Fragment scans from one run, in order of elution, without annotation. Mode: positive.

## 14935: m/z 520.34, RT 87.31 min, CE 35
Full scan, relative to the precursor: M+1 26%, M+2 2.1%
183.975  682, 502.427  999, 503.041  10

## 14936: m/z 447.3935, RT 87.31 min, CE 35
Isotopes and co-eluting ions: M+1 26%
160.046  31, 183.127  34, 195.231  17, 212.909  16, 224.221  906, 225.223  963, 253.183  14, 298.257  19, 350.167  12, 359.336  28, 363.395  19, 377.682  11, 383.781  36, 386.377  591, 390.427  62, 392.286  14, 397.209  12, 404.284  368, 404.897  15, 430.170  999, 431.384  25, 439.136  24

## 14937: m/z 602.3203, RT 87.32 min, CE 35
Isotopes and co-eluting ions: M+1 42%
201.123  23, 278.281  18, 329.084  26, 339.155  30, 393.112  25, 394.260  27, 415.210  13, 441.482  31, 464.854  46, 496.093  21, 496.700  32, 498.017  38, 516.193  90, 517.339  32, 518.428  23, 542.184  32, 545.101  38, 546.426  13, 548.221  14, 552.993  13, 555.922  25, 558.303  16, 565.225  14, 570.739  101, 571.388  999, 581.461  20, 583.493  77, 584.341  67

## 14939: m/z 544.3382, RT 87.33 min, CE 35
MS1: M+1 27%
184.081  128, 526.425  999

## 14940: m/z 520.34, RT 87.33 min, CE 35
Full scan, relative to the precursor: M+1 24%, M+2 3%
184.102  668, 502.430  999, 503.074  14

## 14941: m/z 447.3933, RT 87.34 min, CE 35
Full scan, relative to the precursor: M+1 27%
217.062  16, 224.238  789, 225.276  699, 228.175  42, 247.001  27, 257.236  22, 263.073  18, 278.140  40, 296.110  22, 307.280  52, 312.187  34, 336.206  22, 348.228  34, 356.668  14, 366.266  20, 384.175  21, 386.340  883, 390.378  67, 404.231  461, 404.927  22, 406.683  25, 416.347  57, 417.222  14, 419.357  29, 430.101  999, 430.953  14, 431.835  16, 438.713  35

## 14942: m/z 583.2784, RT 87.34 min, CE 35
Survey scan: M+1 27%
201.100  64, 227.085  50, 253.123  21, 272.265  259, 286.190  65, 289.280  128, 297.150  42, 298.219  117, 311.105  24, 312.289  304, 336.187  23, 338.142  83, 343.253  37, 399.199  54, 403.331  26, 427.223  105, 435.087  26, 461.405  43, 470.328  111, 484.434  107, 494.123  22, 498.299  999, 511.554  36, 512.253  374, 514.420  20, 564.149  27, 565.431  72, 566.487  24

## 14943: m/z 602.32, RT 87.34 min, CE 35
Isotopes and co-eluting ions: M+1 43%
237.246  52, 256.842  44, 258.881  32, 321.129  29, 328.992  30, 330.340  36, 396.455  39, 401.271  68, 461.066  73, 466.893  58, 495.047  32, 498.297  29, 503.076  45, 518.410  57, 521.012  58, 524.544  93, 549.430  53, 553.558  42, 557.335  111, 558.605  46, 561.783  30, 565.199  51, 571.271  433, 572.296  999, 572.925  105, 584.344  292, 585.457  175, 598.005  39

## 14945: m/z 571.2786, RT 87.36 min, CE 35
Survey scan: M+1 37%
192.188  56, 286.275  40, 338.177  48, 373.265  15, 383.208  12, 401.222  105, 442.390  12, 458.284  58, 468.269  69, 486.156  999

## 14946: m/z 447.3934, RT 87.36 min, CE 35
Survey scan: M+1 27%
198.767  43, 205.976  25, 224.220  776, 225.266  863, 231.206  36, 273.185  25, 312.805  41, 314.197  33, 359.048  27, 372.288  31, 373.830  22, 375.193  44, 381.094  49, 384.404  33, 386.344  700, 389.139  30, 390.180  45, 403.212  65, 404.371  245, 412.782  36, 414.431  33, 416.028  64, 417.071  22, 420.196  26, 425.085  22, 426.434  22, 430.094  999, 430.773  27

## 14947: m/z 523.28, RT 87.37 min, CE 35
155.048  19, 184.159  35, 253.759  12, 263.250  47, 337.394  65, 338.416  172, 373.154  11, 417.033  21, 418.158  50, 504.503  417, 505.265  999

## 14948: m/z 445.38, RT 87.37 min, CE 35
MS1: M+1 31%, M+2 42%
220.024  56, 221.051  180, 239.072  59, 247.252  165, 249.282  53, 252.247  210, 294.303  63, 298.263  86, 307.198  69, 312.946  129, 319.788  191, 321.366  71, 323.237  112, 334.048  66, 336.978  135, 342.313  72, 346.158  166, 357.262  143, 360.286  372, 371.048  120, 385.466  146, 399.749  231, 401.931  321, 403.414  56, 406.941  80, 414.228  62, 427.314  999, 429.201  146

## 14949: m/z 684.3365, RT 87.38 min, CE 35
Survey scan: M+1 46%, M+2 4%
328.242  14, 394.192  14, 445.393  12, 571.368  505, 572.317  999, 613.093  12, 625.492  17, 648.761  16, 666.814  14, 667.452  30

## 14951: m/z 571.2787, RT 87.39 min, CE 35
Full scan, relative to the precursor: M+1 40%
192.078  83, 286.243  51, 338.159  47, 373.249  17, 383.114  11, 401.132  92, 442.313  14, 444.410  12, 458.354  104, 468.289  54, 486.206  999

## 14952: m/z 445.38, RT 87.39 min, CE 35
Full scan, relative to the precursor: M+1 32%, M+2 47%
156.987  263, 184.969  168, 222.154  298, 249.042  166, 268.837  357, 274.858  383, 283.327  140, 286.014  153, 311.282  999, 321.160  106, 323.654  283, 335.306  106, 344.657  211, 381.314  187, 384.318  392, 388.098  137, 389.286  563, 398.270  343, 399.448  111, 401.300  316, 406.833  161, 409.867  127, 413.259  196, 414.071  138, 417.280  298, 426.066  103, 428.173  166, 430.132  177

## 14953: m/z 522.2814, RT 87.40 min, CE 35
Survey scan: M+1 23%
184.006  38, 185.844  13, 246.113  19, 263.108  49, 264.222  59, 337.394  118, 338.391  156, 417.217  28, 418.187  55, 504.300  564, 505.297  999

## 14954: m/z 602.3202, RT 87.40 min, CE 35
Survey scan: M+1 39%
173.081  20, 211.144  26, 251.883  26, 326.166  24, 328.378  26, 336.850  84, 362.236  39, 385.302  27, 396.213  44, 480.314  30, 501.354  42, 504.483  20, 506.948  25, 516.230  104, 530.879  37, 544.061  162, 545.318  24, 557.377  65, 558.417  52, 568.089  116, 571.334  149, 572.283  999, 575.497  26, 576.399  71, 582.319  40, 584.435  211, 585.509  384, 586.420  22

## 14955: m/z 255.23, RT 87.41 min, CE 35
114.868  12, 125.003  11, 126.852  12, 128.935  12, 139.104  12, 142.962  27, 149.095  14, 157.082  54, 170.969  60, 184.990  88, 195.160  15, 199.083  67, 219.193  221, 237.218  999

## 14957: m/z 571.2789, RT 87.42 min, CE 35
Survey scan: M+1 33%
160.940  11, 164.040  13, 192.116  63, 286.272  43, 312.317  12, 338.292  42, 401.210  76, 444.487  11, 458.236  81, 468.327  52, 486.185  999

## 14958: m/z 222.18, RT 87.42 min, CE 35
69.996  28, 71.956  55, 78.872  25, 80.982  86, 83.085  26, 90.935  43, 92.980  105, 94.991  302, 97.993  251, 105.017  98, 107.046  72, 109.025  146, 123.016  61, 123.955  93, 133.067  221, 151.028  999, 152.082  68, 154.198  15, 166.083  27, 168.195  190, 176.184  12, 204.205  66

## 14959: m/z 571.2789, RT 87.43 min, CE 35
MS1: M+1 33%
164.119  13, 192.091  65, 286.198  53, 338.199  51, 401.131  70, 402.237  20, 442.323  17, 458.294  78, 459.239  31, 468.298  70, 469.320  32, 486.208  999, 487.185  277

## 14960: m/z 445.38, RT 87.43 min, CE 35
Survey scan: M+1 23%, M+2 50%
182.984  152, 201.130  326, 249.160  171, 278.992  217, 280.024  276, 287.148  178, 307.362  197, 312.353  323, 322.389  432, 323.315  203, 332.188  308, 359.159  191, 361.976  387, 374.435  518, 385.215  738, 389.292  430, 391.807  389, 395.076  481, 401.398  269, 409.150  962, 411.391  206, 413.321  999, 416.990  218, 425.292  284, 427.355  779, 429.183  754, 430.214  337, 431.350  448

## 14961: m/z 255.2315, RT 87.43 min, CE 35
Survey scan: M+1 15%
112.920  13, 138.903  16, 143.016  33, 149.061  10, 152.956  15, 157.052  49, 163.136  18, 167.164  11, 171.037  73, 185.097  68, 198.987  66, 213.132  16, 219.164  210, 237.148  999

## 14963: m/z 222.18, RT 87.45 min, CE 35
70.013  52, 71.979  74, 78.926  58, 80.933  49, 82.887  50, 83.940  18, 91.015  28, 92.869  101, 94.894  319, 97.915  228, 104.943  68, 107.002  47, 109.012  117, 119.950  17, 123.100  29, 123.956  52, 131.038  17, 133.029  191, 138.134  12, 151.051  999, 152.123  64, 153.142  23, 154.157  21, 168.157  128, 180.089  15, 194.154  35, 204.166  45, 205.149  11

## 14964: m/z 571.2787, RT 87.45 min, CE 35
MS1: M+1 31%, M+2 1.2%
192.048  80, 279.131  22, 286.244  49, 338.258  47, 373.344  13, 383.208  13, 401.190  92, 402.157  25, 444.356  15, 458.270  76, 459.285  19, 468.319  68, 469.371  34, 486.181  999, 487.203  329

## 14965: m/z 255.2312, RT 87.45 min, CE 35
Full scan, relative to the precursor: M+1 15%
124.989  10, 129.020  13, 138.982  12, 142.971  20, 149.152  12, 153.078  12, 157.127  31, 163.126  16, 167.168  11, 171.054  69, 181.162  12, 185.007  57, 199.013  54, 213.205  18, 219.265  238, 237.198  999

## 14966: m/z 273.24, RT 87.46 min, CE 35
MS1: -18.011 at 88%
136.980  41, 139.038  23, 143.166  56, 147.154  110, 154.027  42, 161.178  52, 170.170  32, 180.995  23, 189.219  23, 202.107  33, 209.129  59, 217.063  60, 219.099  24, 231.173  187, 232.103  44, 241.229  156, 245.246  78, 255.275  999

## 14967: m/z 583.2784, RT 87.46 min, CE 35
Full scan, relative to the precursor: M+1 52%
201.056  45, 227.105  44, 272.190  240, 273.098  35, 286.213  49, 289.301  81, 293.286  26, 298.180  92, 312.320  222, 313.223  58, 338.285  47, 343.157  26, 376.299  27, 385.049  26, 399.174  77, 402.163  33, 427.180  122, 428.292  31, 461.328  27, 470.339  155, 484.279  98, 494.330  43, 498.285  999, 499.287  293, 512.240  428, 513.350  218, 565.358  81, 568.354  32

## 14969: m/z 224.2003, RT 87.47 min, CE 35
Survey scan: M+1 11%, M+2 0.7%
66.991  18, 68.947  53, 72.045  11, 74.026  27, 78.980  58, 80.991  64, 82.962  59, 90.993  43, 92.936  85, 94.904  194, 98.015  10, 99.900  48, 104.962  70, 106.985  67, 108.984  171, 123.011  178, 126.105  15, 128.081  30, 133.059  213, 140.067  28, 142.107  16, 151.069  999, 152.980  12, 154.099  121, 156.098  45, 168.034  782, 182.131  73, 182.945  14

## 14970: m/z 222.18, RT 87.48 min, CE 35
69.980  11, 79.049  19, 81.047  46, 82.950  42, 90.934  30, 92.922  104, 94.917  268, 98.001  211, 104.872  92, 106.991  41, 108.987  91, 114.074  15, 122.890  51, 124.018  66, 126.149  10, 133.051  208, 137.967  22, 140.065  10, 150.999  999, 152.109  53, 153.117  23, 154.138  26, 166.073  32, 168.207  101, 180.098  26, 194.143  57, 204.205  38

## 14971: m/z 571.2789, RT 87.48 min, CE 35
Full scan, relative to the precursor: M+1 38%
192.106  70, 286.180  46, 338.149  50, 373.207  17, 383.253  10, 401.140  81, 402.108  22, 458.208  63, 459.330  25, 468.284  64, 469.316  21, 486.176  999, 487.196  282

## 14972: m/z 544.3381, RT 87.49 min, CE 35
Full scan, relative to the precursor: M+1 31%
184.005  176, 526.430  999, 527.431  424

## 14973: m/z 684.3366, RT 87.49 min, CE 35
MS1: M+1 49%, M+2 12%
312.110  14, 571.246  999

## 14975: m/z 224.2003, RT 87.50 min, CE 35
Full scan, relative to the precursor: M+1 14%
66.991  38, 72.021  18, 82.987  92, 85.021  15, 90.982  50, 92.925  86, 95.006  241, 97.027  14, 98.017  29, 104.950  77, 106.900  52, 109.028  234, 111.012  14, 122.966  208, 125.980  10, 128.162  25, 133.027  176, 140.047  44, 142.024  12, 151.082  999, 153.035  24, 154.085  106, 168.023  769, 170.094  25, 182.227  43, 206.189  19

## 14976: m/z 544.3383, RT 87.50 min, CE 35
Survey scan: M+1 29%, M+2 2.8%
183.987  141, 526.400  999, 527.448  444

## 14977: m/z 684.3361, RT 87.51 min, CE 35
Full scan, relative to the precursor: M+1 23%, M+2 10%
571.264  999, 572.403  17, 666.405  35

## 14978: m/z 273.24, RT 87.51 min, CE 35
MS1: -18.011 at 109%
120.861  73, 142.016  41, 179.023  46, 188.939  179, 191.217  65, 201.845  868, 208.967  59, 212.067  78, 215.106  138, 216.998  55, 231.247  119, 237.066  196, 241.252  121, 255.047  999, 264.785  168

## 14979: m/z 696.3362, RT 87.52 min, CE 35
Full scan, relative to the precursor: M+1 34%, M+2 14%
312.201  13, 583.248  999

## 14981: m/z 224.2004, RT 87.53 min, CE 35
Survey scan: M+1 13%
66.948  17, 68.958  98, 74.001  33, 80.939  127, 83.010  116, 91.009  55, 92.986  40, 94.958  238, 99.947  16, 104.957  93, 107.009  103, 108.947  240, 112.026  21, 123.032  208, 124.952  16, 128.023  25, 133.076  244, 140.004  41, 142.073  26, 149.914  12, 151.103  999, 152.108  15, 156.195  42, 168.093  823, 170.140  29, 181.093  16, 196.106  13, 206.125  24

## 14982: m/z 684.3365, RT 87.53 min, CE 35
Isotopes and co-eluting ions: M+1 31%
571.347  999, 666.242  19

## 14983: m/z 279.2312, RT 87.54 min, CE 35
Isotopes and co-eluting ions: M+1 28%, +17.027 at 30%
94.925  94, 96.917  40, 123.102  123, 133.165  58, 136.967  183, 147.105  55, 149.085  51, 151.011  131, 153.076  42, 161.014  45, 162.973  90, 165.078  126, 166.883  38, 173.113  95, 177.072  116, 179.077  145, 181.080  112, 187.119  133, 191.169  127, 195.004  112, 197.097  57, 205.020  98, 209.168  222, 219.225  67, 223.155  238, 237.134  116, 243.237  703, 261.296  999

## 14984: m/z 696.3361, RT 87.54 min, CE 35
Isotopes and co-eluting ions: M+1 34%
272.191  14, 312.298  17, 583.250  999, 677.423  19

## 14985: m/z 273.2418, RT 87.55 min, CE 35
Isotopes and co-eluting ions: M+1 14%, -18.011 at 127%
95.115  35, 122.842  28, 135.928  85, 136.833  16, 171.050  78, 188.806  42, 201.045  100, 202.048  389, 203.922  33, 216.124  23, 217.205  27, 227.097  38, 237.212  20, 255.168  999

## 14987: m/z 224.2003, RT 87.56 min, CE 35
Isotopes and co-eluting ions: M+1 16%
69.011  41, 69.953  39, 73.948  38, 78.890  87, 81.890  84, 83.008  98, 83.976  70, 95.002  186, 95.925  134, 105.938  54, 106.996  54, 108.023  98, 108.930  137, 109.978  176, 122.934  115, 123.969  123, 132.988  115, 134.039  182, 141.035  50, 150.990  444, 152.086  999, 154.089  105, 155.138  119, 157.071  37, 168.061  414, 169.115  677, 182.002  48, 207.190  58

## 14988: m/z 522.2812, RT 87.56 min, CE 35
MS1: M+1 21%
184.073  84, 184.998  35, 245.311  27, 263.283  64, 337.368  252, 350.428  13, 417.165  97, 503.600  351, 504.260  999

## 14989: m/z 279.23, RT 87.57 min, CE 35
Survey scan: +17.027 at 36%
94.975  58, 108.979  48, 123.000  171, 132.971  56, 137.136  249, 147.100  55, 150.999  230, 158.995  142, 163.034  70, 165.061  306, 166.981  72, 173.199  53, 177.086  178, 179.198  155, 181.127  169, 183.111  135, 187.040  114, 190.991  245, 195.072  199, 197.060  137, 201.097  71, 204.991  364, 209.080  304, 219.149  50, 223.086  256, 237.221  84, 243.217  989, 261.301  999

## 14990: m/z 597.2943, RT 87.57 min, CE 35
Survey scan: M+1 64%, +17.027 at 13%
201.065  41, 227.081  64, 272.292  15, 277.278  19, 286.262  154, 312.287  150, 355.071  11, 364.123  11, 383.291  21, 385.221  19, 389.948  33, 399.298  31, 427.149  43, 449.385  76, 460.928  11, 468.518  21, 470.302  24, 475.370  21, 484.346  220, 512.335  999, 514.376  12, 525.164  39, 526.313  28, 537.648  17, 567.447  16, 579.450  29, 582.468  46, 583.395  11

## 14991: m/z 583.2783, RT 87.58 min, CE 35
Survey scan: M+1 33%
200.981  51, 227.079  63, 272.164  243, 273.288  50, 286.192  106, 289.201  41, 297.117  29, 298.165  119, 299.263  40, 311.280  52, 312.156  280, 313.195  70, 338.163  29, 343.210  33, 399.224  58, 427.208  140, 428.213  30, 435.213  33, 469.739  34, 470.346  119, 471.287  37, 484.241  59, 498.254  999, 499.235  309, 512.286  508, 513.310  146, 565.381  41, 566.363  27

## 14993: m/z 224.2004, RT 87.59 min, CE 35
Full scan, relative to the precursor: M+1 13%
67.047  39, 68.955  61, 69.882  66, 80.912  91, 81.977  64, 82.905  94, 91.988  52, 93.058  74, 94.025  36, 94.884  188, 95.958  156, 99.907  42, 105.976  42, 107.060  52, 108.099  63, 109.099  73, 110.017  177, 123.106  130, 124.042  185, 132.970  67, 134.094  168, 151.032  406, 152.045  999, 155.074  78, 156.921  62, 168.055  230, 169.143  664, 183.172  82

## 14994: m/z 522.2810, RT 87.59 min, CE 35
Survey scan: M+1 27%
184.049  113, 185.102  21, 245.206  17, 263.253  68, 337.322  260, 350.304  12, 417.063  118, 503.680  398, 504.298  999

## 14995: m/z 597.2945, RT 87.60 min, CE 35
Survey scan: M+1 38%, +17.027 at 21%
199.089  12, 201.015  16, 227.111  43, 277.003  14, 286.251  199, 312.237  176, 352.122  13, 362.098  14, 364.257  26, 383.227  12, 390.322  37, 399.253  69, 409.416  12, 427.189  60, 449.317  57, 468.430  16, 475.431  19, 484.285  211, 494.203  17, 512.191  999, 514.251  22, 525.468  18, 526.413  14, 565.226  12, 568.467  12, 578.206  21, 579.343  45, 582.371  30

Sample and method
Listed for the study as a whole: food metagenome, blank sample
Acquired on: LTQ-FT (Thermo Fisher Scientific)
Sample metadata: food: Pork sausage Vienna; organism: food metagenome
Study: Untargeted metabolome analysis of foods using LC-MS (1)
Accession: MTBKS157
